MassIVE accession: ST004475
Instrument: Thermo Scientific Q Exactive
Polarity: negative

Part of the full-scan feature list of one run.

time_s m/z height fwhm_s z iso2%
97 144.870 1.4e5 19 - -
97 226.996 3.1e4 6 - -
98 164.072 3.2e4 17 - -
98 285.028 2.9e4 18 - -
100 99.020 3.2e4 20 - -
100 158.909 3.2e4 10 - -
102 82.030 8.7e4 50 - -
102 129.006 6.5e4 30 - -
102 195.724 4.0e4 7 - -
109 93.021 2.8e4 15 - -
110 177.845 6.3e4 9 - -
110 253.827 5.3e4 10 - -
110 269.838 3.3e4 15 - -
110 191.108 2.8e4 12 - -
110 259.816 3.0e5 9 - -
110 184.927 1.4e5 7 - -
110 219.845 1.4e5 8 - -
110 221.842 7.9e4 11 - -
110 256.822 5.5e4 8 - -
110 299.829 4.5e4 8 - -
110 187.107 3.8e4 15 - -
110 261.813 3.7e4 10 - -
110 263.852 3.6e4 6 - -
110 183.931 3.6e4 7 - -
110 271.835 3.5e4 13 - -
110 223.849 3.3e4 17 - -
111 209.949 1.7e5 6 1 -
111 106.041 1.2e5 14 - -
111 179.842 6.1e4 13 - -
111 258.819 4.9e4 12 - -
111 301.826 4.0e4 10 - -
112 186.104 3.3e5 18 - -
112 215.051 1.0e5 11 - -
112 197.973 4.8e4 11 - -
112 403.264 3.4e4 9 - -
112 158.072 2.8e4 11 - -
113 142.973 1.4e5 10 - -
113 163.988 4.4e4 8 - -
113 118.001 3.2e4 14 - -
113 140.976 1.5e5 9 - -
